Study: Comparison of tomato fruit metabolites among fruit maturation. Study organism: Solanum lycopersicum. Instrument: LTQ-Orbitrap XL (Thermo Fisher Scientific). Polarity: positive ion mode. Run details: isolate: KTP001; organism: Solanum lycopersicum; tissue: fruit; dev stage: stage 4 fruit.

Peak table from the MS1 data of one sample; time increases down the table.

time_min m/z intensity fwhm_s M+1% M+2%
65.43 577.923 4.0e4 20 - -
65.46 513.405 2.3e5 31 30 -
65.52 199.298 4.6e4 7 - -
65.55 534.937 4.9e4 14 65 -
65.61 235.187 6.0e4 40 17 -
65.61 235.174 5.5e4 14 - -
65.67 327.135 4.0e4 22 - -
65.76 195.088 1.1e5 80 - -
65.91 199.297 5.6e4 11 - -
65.91 327.145 4.6e4 16 - -
66.03 235.186 6.6e4 13 - -
66.03 219.076 4.6e4 730 - -
66.06 199.293 5.6e4 27 - -
66.18 199.290 6.2e4 9 - -
66.18 327.128 4.6e4 16 - -
66.21 577.622 4.3e4 16 - -
66.30 327.137 5.0e4 22 - -
66.36 577.806 4.1e4 9 - -
66.51 235.176 7.9e4 23 - -
66.54 235.175 4.9e4 21 - -
66.57 199.287 7.1e4 25 - -
66.65 327.145 4.9e4 8 - -
66.68 199.291 5.2e4 8 - -
66.74 199.289 5.6e4 13 - -
66.94 235.177 8.2e4 11 - -
66.94 235.169 4.2e4 12 - -
66.97 327.143 5.5e4 22 - -
66.97 228.196 4.0e4 27 - -
67.09 199.288 5.0e4 15 - -
67.27 327.146 4.7e4 15 - -
67.30 578.289 4.1e4 7 - -
67.36 199.281 5.6e4 11 - -
67.48 384.347 5.5e4 33 - -
67.57 338.342 5.8e4 31 25 -
67.63 195.088 9.2e4 91 - -
67.63 327.144 6.5e4 11 - -
67.63 577.993 5.8e4 7 - -
67.66 199.284 6.7e4 9 - -
67.79 310.310 1.7e5 22 28 -
67.82 235.175 7.0e4 17 - -
67.82 540.612 4.7e4 11 - -
67.88 199.277 4.1e4 20 - -
67.91 235.176 7.3e4 11 - -
67.94 235.186 5.4e4 37 - -
67.97 199.279 5.5e4 9 - -
68.00 327.140 4.7e4 15 - -
68.15 543.452 1.5e5 18 31 -
68.28 199.282 4.8e4 22 - -
68.40 327.125 4.5e4 24 - -
68.43 772.521 5.6e4 18 51 -
68.43 431.388 5.5e4 20 22 -
68.46 327.136 4.7e4 22 - -
68.61 577.955 4.4e4 7 - -
68.64 195.088 8.2e4 71 - -
68.64 199.283 6.4e4 40 - -
68.67 327.122 5.2e4 16 - -
68.70 199.286 4.8e4 27 - -
68.73 540.947 5.5e4 7 - -
68.76 327.129 5.0e4 9 - -
68.88 327.134 4.4e4 9 - -
68.91 578.057 4.5e4 11 - -
68.98 199.285 5.2e4 9 - -
69.01 327.128 4.9e4 11 - -
69.04 235.174 5.3e4 49 - -
69.07 327.138 4.2e4 11 - -
69.13 383.367 6.5e4 26 28 -
69.25 199.279 4.6e4 15 - -
69.34 235.184 9.4e4 29 - -
69.37 327.120 4.9e4 26 - -
69.49 336.326 5.3e4 20 25 -
69.55 199.275 5.1e4 18 - -
69.74 199.279 4.9e4 9 - -
69.83 199.276 6.7e4 11 - -
69.83 775.536 6.6e4 17 44 -
69.89 954.615 3.9e5 21 56 20
69.89 613.483 3.7e5 19 - -
69.89 757.525 6.2e4 19 36 -
69.89 615.488 4.7e4 55 - -
69.92 327.125 5.4e4 13 - -
70.08 235.175 4.8e4 37 - -
70.11 327.120 4.0e4 18 - -
70.14 395.367 4.8e4 28 33 -
70.14 327.132 4.5e4 26 - -
70.29 195.088 8.9e4 96 - -
70.32 199.271 5.8e4 15 - -
70.35 327.111 4.6e4 9 - -
70.41 235.185 7.2e4 33 - -
70.41 235.175 7.0e4 11 - -
70.47 327.120 5.1e4 13 - -
70.90 235.185 7.0e4 18 - -
70.96 327.134 4.1e4 27 - -
70.99 199.273 6.7e4 44 - -
71.15 125.986 8.3e4 1319 - -
71.15 327.121 4.8e4 13 - -
71.18 199.275 5.4e4 11 - -
71.24 235.175 6.1e4 35 - -
71.27 199.271 7.2e4 63 - -
71.27 327.133 5.0e4 22 - -
71.39 628.195 7.9e4 18 46 28
71.52 235.187 5.2e4 17 - -
71.58 327.137 4.3e4 26 - -
71.64 199.274 4.9e4 22 - -
71.73 327.125 5.5e4 22 - -
71.73 578.338 4.6e4 11 - -
71.89 397.383 7.2e4 26 28 -
71.98 235.184 8.2e4 34 - -
72.01 327.130 4.3e4 17 - -
72.04 235.175 6.3e4 11 - -
72.14 327.141 4.7e4 11 - -
72.29 130.050 5.4e5 11 - -
72.42 195.088 7.2e4 86 - -
72.42 327.115 4.9e4 27 - -
72.58 534.488 4.0e4 20 40 -
72.61 552.499 7.1e4 21 37 -
72.61 736.491 4.6e4 25 44 -
72.65 195.088 7.8e4 257 - -
72.65 235.175 6.1e4 46 - -
72.65 194.081 5.4e4 201 - -
72.65 327.121 5.2e4 17 - -
72.68 199.267 5.4e4 33 - -
72.84 540.612 5.3e4 25 - -
72.87 616.502 1.3e5 23 21 -
72.90 956.631 4.3e5 23 54 -
72.93 777.551 5.4e4 21 41 -
72.93 199.269 5.3e4 30 - -
72.93 759.541 4.9e4 23 51 -
72.93 327.124 4.4e4 36 - -
72.96 615.498 3.0e5 23 - -
73.00 958.637 6.7e4 25 31 -
73.09 130.050 5.2e5 19 - -
73.25 199.272 4.1e4 15 - -
73.28 696.541 2.6e5 23 43 -
73.31 235.186 5.9e4 28 - -
73.34 111.020 5.4e4 35 - -
73.34 534.937 4.2e4 28 - -
73.41 391.284 3.1e5 25 26 -
73.44 149.023 7.7e4 28 - -
73.44 279.159 5.1e4 32 - -
73.56 235.176 1.1e5 15 - -
73.59 130.050 5.2e5 6 - -
73.59 312.326 6.4e4 20 - -
73.63 199.274 5.4e4 15 - -
73.63 327.127 5.3e4 9 - -
73.69 130.050 4.3e5 19 - -
73.69 327.121 4.4e4 17 - -
73.92 327.108 4.8e4 10 - -
73.94 338.330 4.7e4 27 - -
74.00 338.326 4.5e4 16 - -
74.02 338.353 9.1e4 13 - -
74.02 199.273 4.7e4 34 - -
74.02 338.318 4.7e4 13 - -
74.02 338.362 4.5e4 13 - -
74.05 338.335 1.0e5 16 19 -
74.05 338.350 9.8e4 21 - -
74.05 338.333 7.8e4 17 24 -
74.08 675.676 1.3e5 17 63 13
74.08 199.267 4.9e4 34 - -
74.10 321.315 2.2e5 19 22 -
74.10 303.305 9.0e4 21 26 -
74.13 327.104 5.8e4 19 - -
74.15 327.098 4.4e4 17 - -
74.23 199.270 5.8e4 17 - -
74.29 130.050 4.5e5 64 - -
74.29 235.184 1.0e5 16 - -
74.29 235.175 6.8e4 25 - -
74.43 199.272 4.8e4 24 - -
75.03 199.276 5.3e4 27 - -
75.06 235.174 5.0e4 34 - -
75.09 338.342 5.1e5 27 26 3
75.13 199.278 5.2e4 19 - -
75.13 327.124 4.3e4 13 - -
75.28 235.184 1.0e5 29 - -
75.32 235.176 1.0e5 12 - -
75.45 199.277 4.8e4 17 - -
75.67 199.278 5.9e4 23 - -
75.70 199.280 5.1e4 10 - -
75.80 235.176 9.0e4 23 - -
75.87 716.567 1.2e5 20 47 -
75.87 698.556 5.1e4 48 - -
75.87 540.947 4.7e4 19 - -
75.93 130.050 3.4e5 39 - -
75.93 591.498 1.6e5 24 41 -
75.96 932.631 3.5e5 24 49 13
75.96 199.272 4.7e4 30 - -
76.03 753.551 4.3e4 22 46 -
76.06 958.646 4.8e5 22 52 19
76.06 617.514 2.5e5 22 41 10
76.06 779.567 5.0e4 20 43 -
76.06 199.274 4.9e4 24 - -
76.10 761.556 4.9e4 22 53 -
76.13 235.185 5.9e4 26 - -
76.19 535.271 5.0e4 8 - -
76.32 540.612 6.1e4 23 81 -
76.32 534.937 4.9e4 19 - -
76.55 702.213 7.2e4 15 39 34
76.55 327.127 4.0e4 6 - -
76.58 199.279 4.5e4 29 - -
76.61 757.525 1.2e5 21 55 12
76.61 797.517 7.9e4 19 46 16
76.61 595.472 7.1e4 19 52 -
76.61 335.258 6.8e4 19 23 -
76.64 775.535 9.9e4 19 53 16
76.64 235.184 8.1e4 52 - -
76.64 407.245 4.9e4 17 35 -
76.74 327.144 4.3e4 12 - -
76.93 568.427 4.6e5 23 43 10
76.93 551.425 1.2e5 21 48 12
77.25 235.177 7.8e4 27 - -
77.25 199.281 5.4e4 29 - -
77.35 195.088 5.6e4 116 - -
77.61 235.184 9.2e4 21 17 -
77.74 199.284 4.2e4 23 - -
77.77 499.426 4.1e4 20 48 -
77.97 540.612 4.7e4 23 - -
77.97 534.937 4.0e4 55 69 -
78.04 688.491 1.0e5 22 32 -
78.04 235.171 4.3e4 14 - -
78.07 199.285 4.7e4 39 - -
78.10 235.177 7.2e4 14 - -
78.49 235.177 8.6e4 10 - -
78.52 199.286 5.0e4 12 - -
78.59 540.947 4.3e4 75 - -
78.75 235.185 1.0e5 24 - -
78.75 235.174 8.2e4 16 - -
78.82 102.091 5.0e5 22 - -
79.09 593.514 1.5e5 22 36 7
79.09 313.274 8.2e4 24 20 -
79.09 714.507 7.0e4 30 46 -
79.09 337.274 6.2e4 35 - -
79.09 755.567 5.9e4 20 44 -
79.09 575.503 5.4e4 22 36 -
79.09 534.937 4.4e4 14 - -
79.09 103.850 4.2e4 18 - -
79.19 199.290 4.5e4 12 - -
79.22 778.539 9.8e4 43 44 -
79.29 102.091 5.6e5 32 - -
79.29 235.184 9.5e4 20 - -
79.29 199.289 4.8e4 53 - -
79.38 759.541 1.3e5 17 50 12
79.38 777.551 1.1e5 21 - -
79.38 597.488 9.1e4 17 31 -
79.41 327.128 4.6e4 21 - -
79.45 799.533 9.9e4 19 45 15
79.48 102.091 5.1e5 6 - -
79.64 960.662 7.7e4 22 66 -
79.67 340.357 2.4e5 20 23 -
79.77 199.290 5.0e4 20 - -
79.80 102.091 5.7e5 59 - -
79.80 327.149 4.1e4 18 - -
79.84 235.176 8.1e4 33 - -
79.87 366.373 1.4e5 19 22 -
79.87 540.947 4.8e4 58 - -
80.06 570.443 1.3e5 16 45 7
80.06 235.185 1.0e5 85 - -
80.19 235.176 6.9e4 38 - -
80.33 235.188 4.7e4 20 - -
80.49 235.177 7.4e4 11 - -
80.61 199.296 4.1e4 23 - -
80.69 762.504 4.2e4 41 51 -
80.72 743.532 6.0e4 36 - -
80.80 776.232 7.7e4 17 46 35
80.92 742.529 3.3e5 34 - -
80.92 960.662 7.8e4 19 66 17
80.92 429.373 6.9e4 19 - -
80.94 102.091 4.3e5 23 - -
81.06 199.299 4.0e4 22 - -
81.18 714.507 4.5e5 33 45 10
81.24 199.300 4.4e4 12 - -
81.34 427.378 4.4e5 21 32 4
81.34 444.405 4.3e4 19 28 -
81.47 199.300 4.3e4 18 - -
81.86 199.303 4.0e4 12 - -
81.90 235.187 4.6e4 35 - -
82.00 779.567 1.0e5 18 49 15
82.00 337.274 9.1e4 18 24 -
82.03 761.556 1.2e5 18 57 14
82.06 102.091 4.0e5 24 - -
82.06 801.549 1.2e5 26 52 -
82.06 599.503 9.7e4 18 52 -
82.09 770.578 1.1e5 22 45 11
82.09 799.603 6.2e4 18 16 -
82.13 817.523 4.3e4 24 - -
82.19 910.646 5.2e4 20 44 -
82.26 199.308 4.7e4 18 - -
82.26 702.507 4.1e4 36 38 -
82.33 102.091 3.2e5 12 - -
82.36 235.185 8.0e4 44 17 -
82.39 199.303 4.3e4 12 - -
82.59 936.662 2.2e5 18 53 14
82.66 235.187 4.9e4 14 - -
82.73 199.303 4.1e4 38 - -
82.76 102.091 3.6e5 12 - -
82.89 235.175 5.7e4 29 - -
82.92 102.091 3.8e5 39 - -
82.96 327.141 4.4e4 10 - -
83.12 235.186 4.5e4 26 - -
83.15 235.185 7.5e4 39 - -
83.22 786.573 7.3e4 20 50 -
83.51 199.305 4.3e4 10 - -
83.77 962.678 1.1e5 20 52 18
83.84 102.091 3.1e5 115 - -
84.00 235.175 4.6e4 33 - -
84.07 235.177 9.8e4 18 - -
84.07 235.185 9.1e4 24 - -
84.23 850.251 8.1e4 14 66 39
84.56 593.514 7.0e4 18 37 -
84.60 777.549 6.8e4 18 47 -
84.60 235.176 6.5e4 14 - -
84.66 235.184 7.4e4 24 - -
84.66 199.310 4.0e4 34 - -
84.66 584.459 4.0e4 18 42 -
84.86 803.564 6.5e4 20 63 24
84.90 619.529 8.6e4 16 34 -
85.03 235.174 5.4e4 10 - -
85.03 536.165 4.6e4 14 - -
85.23 104.107 7.2e4 159 - -
85.42 235.176 6.9e4 41 - -
85.49 102.091 2.5e5 511 - -
85.55 816.656 5.2e4 22 51 15
85.59 235.177 9.6e4 20 - -
85.69 429.373 2.2e5 18 43 13
85.92 235.184 9.5e4 49 - -
86.01 199.314 4.1e4 33 - -
86.44 594.524 7.4e4 14 48 -
86.50 235.176 8.0e4 27 - -
86.93 924.270 7.9e4 14 73 56
87.16 235.184 1.1e5 30 10 -
87.26 1101.696 9.1e4 1026 - -
87.29 774.609 5.3e5 14 46 11
87.29 311.995 2.6e5 3911 - -
87.29 644.494 8.8e4 854 - -
87.29 235.175 7.8e4 20 - -
87.29 779.564 6.6e4 16 48 13
87.29 595.529 6.3e4 16 37 -
87.29 453.398 4.3e4 674 - -
87.65 235.185 1.1e5 18 17 -
87.65 235.175 8.2e4 26 - -
87.68 658.510 2.2e5 915 - -
87.68 235.171 4.3e4 14 - -
87.71 716.552 1.1e5 808 - -
87.88 810.916 2.0e5 354 - -
87.88 235.176 7.4e4 8 - -
87.91 610.184 2.9e5 14 42 25
87.94 800.625 7.2e4 16 50 -
87.98 634.540 6.7e4 12 44 -
88.37 483.408 6.6e4 903 - -
88.37 688.521 6.1e4 751 - -
88.37 717.555 4.8e4 751 - -
88.40 810.415 2.5e5 741 - -
88.44 694.496 6.1e4 18 55 -
88.44 818.412 5.7e4 87 - -
88.47 1038.485 1.1e5 16 64 87
88.47 764.538 1.0e5 14 43 -
88.47 750.522 8.5e4 14 48 -
88.47 235.175 8.0e4 24 - -
88.47 708.512 7.3e4 16 48 -
88.50 897.627 1.6e5 14 59 17
88.50 199.316 4.2e4 12 - -
88.53 103.956 4.0e4 24 - -
88.70 235.176 9.3e4 14 - -
88.70 235.189 4.0e4 67 - -
88.73 235.172 4.1e4 22 - -
88.83 235.184 1.5e5 40 - -
89.06 408.368 7.5e4 875 - -
89.09 235.176 9.7e4 10 - -
89.13 998.289 4.6e4 14 89 61
89.45 235.168 4.5e4 20 - -
89.52 394.353 6.8e4 903 - -
89.55 526.431 2.6e5 959 29 -
89.55 584.473 1.9e5 959 - -
89.55 235.176 1.1e5 37 - -
89.55 600.468 9.7e4 810 - -
89.55 512.416 9.4e4 812 34 -
89.55 746.562 9.0e4 887 - -
89.55 703.540 6.6e4 751 - -
89.55 844.687 4.5e4 24 48 -
89.62 235.184 1.2e5 25 11 8
89.65 235.175 6.6e4 45 - -
89.65 199.322 4.4e4 23 - -
89.81 541.450 6.4e4 808 - -
89.81 576.556 4.1e4 41 - -
90.01 235.168 4.8e4 18 - -
90.01 378.044 4.2e4 37 - -
90.07 537.535 5.6e4 26 33 -
90.11 235.177 9.7e4 33 - -
90.21 235.188 6.4e4 10 - -
90.57 836.555 1.0e5 33 48 12
90.57 424.363 6.2e4 852 - -
90.57 239.149 4.4e4 771 - -
90.76 615.487 8.2e4 822 - -
90.76 236.178 5.8e4 702 - -
90.76 497.424 5.5e4 901 - -
90.83 235.177 8.9e4 10 - -
90.89 672.526 1.5e5 951 - -
90.99 333.300 4.3e4 779 - -
91.25 421.352 4.1e4 645 - -
91.38 439.382 4.5e4 808 - -
91.48 235.186 7.8e4 51 - -
91.51 235.176 1.1e5 39 - -
91.51 235.184 1.1e5 39 - -
